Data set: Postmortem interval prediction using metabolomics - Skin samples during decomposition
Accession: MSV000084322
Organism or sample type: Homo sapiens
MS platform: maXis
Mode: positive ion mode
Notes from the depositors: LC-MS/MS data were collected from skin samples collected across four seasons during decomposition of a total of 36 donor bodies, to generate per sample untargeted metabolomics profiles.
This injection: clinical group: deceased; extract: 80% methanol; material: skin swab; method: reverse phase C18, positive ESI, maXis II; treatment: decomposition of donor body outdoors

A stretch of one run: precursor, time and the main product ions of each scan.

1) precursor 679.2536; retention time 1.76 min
ions = [(243.075, 31), (337.050, 87), (337.080, 183), (337.106, 362), (338.070, 40), (338.101, 134), (364.181, 21), (365.135, 1000), (366.134, 180), (366.764, 22), (367.151, 92), (368.447, 31), (370.976, 26), (391.005, 45), (402.972, 34), (485.063, 47)]

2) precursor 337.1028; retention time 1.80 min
ions = [(151.090, 74), (199.057, 77), (337.103, 1000)]

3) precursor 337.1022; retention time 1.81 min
ions = [(295.041, 102), (337.105, 1000)]

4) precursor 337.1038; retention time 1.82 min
ions = [(337.102, 1000)]

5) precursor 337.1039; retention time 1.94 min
ions = [(207.097, 1000), (329.206, 830)]

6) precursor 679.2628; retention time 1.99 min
ions = [(186.053, 78), (262.044, 61), (291.025, 22), (337.101, 454), (338.109, 193), (339.106, 61), (365.006, 100), (365.137, 1000), (366.133, 231), (366.693, 23), (367.136, 100), (395.083, 37), (479.075, 70), (579.125, 23)]

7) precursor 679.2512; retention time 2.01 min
ions = [(152.970, 57), (163.082, 48), (164.079, 75), (263.318, 66), (293.018, 60), (335.129, 42), (336.710, 39), (336.940, 33), (337.013, 55), (337.100, 505), (337.982, 29), (338.112, 188), (342.077, 31), (345.158, 76), (365.053, 57), (365.135, 1000), (365.950, 26), (366.139, 222), (367.135, 65), (368.001, 20), (368.146, 56), (377.007, 36), (493.066, 73)]

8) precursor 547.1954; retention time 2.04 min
ions = [(233.017, 137), (233.076, 595), (235.129, 141), (246.138, 137), (337.063, 271), (337.095, 1000), (338.090, 131), (339.116, 223), (371.088, 213), (398.059, 137), (425.209, 137), (435.769, 41), (444.442, 79)]

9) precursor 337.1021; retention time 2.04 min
ions = [(335.992, 87), (337.047, 293), (337.105, 1000), (337.444, 52)]

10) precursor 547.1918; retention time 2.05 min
ions = [(225.114, 160), (233.070, 446), (235.053, 109), (263.992, 87), (283.035, 67), (337.015, 160), (337.102, 1000), (337.783, 38), (338.087, 240), (338.130, 212), (339.079, 87), (354.974, 205), (365.135, 141), (371.194, 115), (407.097, 135), (415.044, 196), (500.302, 115)]

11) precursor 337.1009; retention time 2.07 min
ions = [(229.115, 60), (337.102, 1000)]

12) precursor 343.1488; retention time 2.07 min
ions = [(105.033, 227), (106.013, 66), (163.035, 199), (163.074, 1000), (163.117, 55), (174.061, 61), (181.009, 65), (181.051, 111), (183.066, 78), (199.062, 69), (312.990, 96), (331.190, 30)]

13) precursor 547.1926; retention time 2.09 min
ions = [(156.927, 83), (233.075, 278), (235.082, 83), (282.022, 91), (283.149, 64), (285.864, 72), (337.020, 129), (337.107, 1000), (337.979, 109), (338.095, 270), (339.088, 133), (387.133, 99), (474.076, 56), (529.920, 101)]

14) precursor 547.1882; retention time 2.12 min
ions = [(213.114, 29), (233.075, 327), (267.038, 22), (285.166, 56), (331.217, 49), (335.652, 27), (337.107, 1000), (337.659, 22), (338.070, 68), (338.095, 184), (339.028, 71), (339.115, 40), (340.320, 26), (387.069, 52), (403.062, 75), (451.033, 46)]

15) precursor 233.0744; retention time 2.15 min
ions = [(232.986, 91), (233.024, 165), (233.073, 1000)]

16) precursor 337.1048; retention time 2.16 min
ions = [(288.787, 44), (337.103, 1000)]

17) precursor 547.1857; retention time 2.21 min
ions = [(169.100, 90), (187.090, 20), (204.118, 97), (225.078, 85), (233.071, 151), (234.067, 63), (249.043, 104), (253.084, 49), (299.079, 90), (325.212, 88), (337.015, 65), (337.102, 1000), (338.106, 180), (349.128, 51), (365.103, 46), (371.244, 75), (373.007, 77), (389.141, 29), (421.089, 61), (511.154, 56), (513.165, 54)]

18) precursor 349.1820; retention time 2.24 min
ions = [(152.100, 532), (159.075, 481), (161.093, 304), (182.056, 544), (185.029, 772), (185.084, 1000), (186.081, 658), (191.104, 874), (203.080, 671), (257.092, 570), (312.666, 481), (332.168, 342), (333.288, 494)]

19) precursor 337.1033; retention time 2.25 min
ions = [(145.089, 746), (207.135, 857), (229.054, 777), (250.152, 810), (261.001, 524), (321.222, 682), (331.990, 1000)]

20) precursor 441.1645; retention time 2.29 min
ions = [(229.061, 291), (233.064, 1000), (244.068, 354), (244.965, 291), (260.088, 655), (267.124, 464), (339.151, 364), (368.734, 373)]

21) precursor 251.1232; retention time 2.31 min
ions = [(214.012, 1000)]

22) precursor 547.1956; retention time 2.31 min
ions = [(218.092, 84), (232.997, 86), (233.082, 131), (235.071, 82), (268.055, 80), (285.990, 72), (294.091, 99), (311.216, 86), (337.099, 1000), (338.111, 228), (339.100, 154), (365.083, 74), (379.223, 74), (509.092, 96)]

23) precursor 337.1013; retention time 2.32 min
ions = [(247.095, 650), (253.113, 1000), (304.122, 925)]

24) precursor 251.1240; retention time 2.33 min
ions = [(176.081, 203), (225.061, 246), (251.121, 1000)]

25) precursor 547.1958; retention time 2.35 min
ions = [(176.104, 37), (181.045, 77), (232.057, 65), (233.071, 224), (262.062, 118), (267.156, 141), (270.183, 88), (279.081, 97), (301.747, 26), (335.105, 67), (337.045, 158), (337.098, 1000), (338.065, 88), (338.103, 199), (338.732, 26), (339.108, 157), (385.933, 70), (387.056, 86), (545.244, 123)]

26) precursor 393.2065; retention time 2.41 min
ions = [(105.035, 60), (149.011, 65), (152.078, 58), (167.026, 22), (187.099, 52), (195.100, 56), (207.102, 18), (209.076, 203), (218.072, 35), (234.077, 40), (251.095, 80), (253.040, 49), (255.033, 51), (275.136, 42), (301.067, 68), (347.183, 15), (365.196, 42), (393.203, 1000)]

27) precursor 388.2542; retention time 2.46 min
ions = [(95.055, 293), (112.068, 135), (133.085, 660), (149.104, 251), (164.909, 139), (177.097, 201), (177.122, 151), (178.121, 189), (188.076, 62), (200.145, 174), (207.127, 282), (221.143, 162), (238.994, 147), (247.065, 131), (283.185, 139), (295.052, 208), (327.203, 151), (327.251, 174), (333.134, 135), (341.117, 162), (369.096, 70), (371.148, 120), (371.225, 1000), (372.187, 147), (372.234, 417), (386.178, 251), (388.249, 533)]

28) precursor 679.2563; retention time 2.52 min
ions = [(178.999, 30), (181.054, 40), (225.065, 29), (308.098, 30), (315.020, 33), (329.113, 24), (337.105, 402), (338.103, 169), (355.120, 55), (363.137, 33), (364.959, 32), (365.043, 49), (365.134, 1000), (365.210, 43), (366.051, 38), (366.105, 87), (366.133, 150), (367.137, 37), (407.004, 24), (419.070, 30), (469.042, 23)]

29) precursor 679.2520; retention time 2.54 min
ions = [(112.924, 42), (163.070, 36), (164.022, 35), (187.072, 39), (227.092, 45), (229.072, 37), (241.147, 22), (337.026, 41), (337.105, 375), (338.036, 35), (338.082, 28), (338.105, 72), (339.069, 72), (339.109, 51), (343.093, 33), (343.114, 22), (344.146, 30), (350.121, 31), (363.155, 26), (365.033, 23), (365.133, 1000), (366.126, 162), (366.827, 22), (367.123, 29), (374.076, 52), (397.114, 29), (677.057, 20)]

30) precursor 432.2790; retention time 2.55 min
ions = [(89.062, 373), (99.079, 110), (125.059, 70), (133.072, 124), (133.085, 119), (177.112, 173), (187.091, 106), (215.061, 121), (221.146, 155), (233.081, 94), (236.125, 76), (239.089, 76), (261.097, 124), (273.087, 153), (301.076, 177), (303.016, 47), (311.204, 92), (319.078, 137), (327.138, 115), (371.224, 56), (405.231, 54), (413.021, 43), (413.195, 79), (414.100, 74), (415.087, 25), (415.177, 164), (415.203, 148), (415.251, 1000), (415.770, 40), (416.121, 126), (416.248, 110), (417.260, 106), (432.274, 863)]

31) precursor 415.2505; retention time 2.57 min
ions = [(89.064, 253), (131.059, 213), (133.086, 626), (177.084, 95), (177.108, 816), (207.085, 178), (218.992, 103), (221.117, 106), (221.157, 236), (221.240, 55), (221.985, 78), (228.080, 124), (229.078, 158), (235.078, 95), (237.126, 132), (239.150, 115), (240.194, 167), (249.014, 138), (255.139, 161), (265.164, 354), (325.099, 124), (327.201, 135), (345.654, 60), (371.199, 115), (415.246, 1000)]

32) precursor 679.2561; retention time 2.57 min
ions = [(161.138, 50), (163.068, 42), (166.064, 37), (181.036, 34), (183.068, 47), (191.075, 73), (241.197, 41), (258.139, 45), (259.162, 54), (307.105, 37), (337.041, 42), (337.103, 503), (338.111, 103), (343.104, 28), (364.920, 45), (365.137, 1000), (366.066, 33), (366.135, 292), (366.181, 28), (367.139, 69), (368.658, 35), (397.028, 23), (397.094, 73), (468.915, 27), (490.144, 52), (492.255, 40), (515.137, 26), (535.309, 33), (648.967, 24), (675.058, 34), (677.101, 28)]

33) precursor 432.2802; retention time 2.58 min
ions = [(89.063, 96), (118.085, 105), (127.114, 90), (133.094, 135), (172.126, 47), (173.055, 78), (177.112, 393), (193.084, 78), (221.084, 92), (221.120, 98), (221.137, 76), (222.108, 100), (225.025, 70), (261.092, 88), (283.030, 115), (297.088, 121), (303.090, 86), (327.190, 104), (335.038, 41), (392.959, 137), (413.120, 82), (415.084, 68), (415.143, 117), (415.250, 1000), (416.200, 125), (416.237, 141), (416.261, 152), (432.275, 875)]

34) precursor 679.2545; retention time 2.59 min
ions = [(164.922, 35), (173.105, 50), (203.043, 24), (207.059, 46), (227.081, 31), (243.078, 33), (267.092, 38), (283.075, 31), (285.093, 40), (319.043, 26), (337.014, 29), (337.101, 350), (338.121, 34), (365.000, 35), (365.048, 24), (365.131, 1000), (366.032, 25), (366.065, 24), (366.140, 180), (367.089, 26), (367.206, 33), (399.083, 42), (452.272, 21), (467.175, 27), (486.041, 47), (487.085, 28), (677.284, 23)]

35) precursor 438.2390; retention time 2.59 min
ions = [(135.040, 976), (226.117, 1000), (430.135, 781)]

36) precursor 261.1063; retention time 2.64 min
ions = [(121.031, 714), (188.125, 794), (189.124, 952), (203.080, 1000), (219.050, 651), (223.134, 937), (237.075, 667), (240.022, 778), (258.708, 365)]

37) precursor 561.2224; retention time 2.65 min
ions = [(99.930, 65), (125.094, 67), (143.064, 99), (147.101, 89), (159.116, 80), (163.069, 72), (167.071, 109), (194.069, 75), (212.942, 72), (213.011, 137), (213.047, 145), (217.089, 100), (231.025, 194), (231.047, 309), (232.058, 77), (237.070, 75), (249.050, 574), (250.059, 85), (261.113, 107), (277.061, 99), (305.145, 94), (313.123, 72), (325.130, 92), (337.101, 237), (338.111, 170), (365.089, 62), (385.090, 139), (385.143, 63), (386.914, 109), (387.130, 1000), (388.122, 344), (389.148, 167), (391.125, 70), (407.175, 72), (540.287, 77), (561.217, 104)]

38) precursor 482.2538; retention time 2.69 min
ions = [(163.013, 731), (163.072, 418), (169.042, 806), (174.071, 806), (175.067, 746), (188.076, 418), (205.045, 672), (205.087, 806), (207.112, 582), (234.072, 821), (235.081, 851), (241.141, 806), (243.121, 493), (247.096, 597), (253.143, 672), (258.108, 836), (267.137, 791), (268.151, 567), (277.097, 478), (293.082, 746), (293.110, 523), (317.075, 567), (320.199, 657), (321.121, 403), (335.130, 448), (371.147, 776), (396.250, 343), (429.209, 1000), (480.234, 328)]

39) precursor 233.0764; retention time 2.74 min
ions = [(179.110, 135), (218.241, 26), (233.077, 1000)]

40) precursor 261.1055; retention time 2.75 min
ions = [(169.126, 400), (206.004, 317), (209.097, 1000), (243.116, 533), (245.125, 417)]
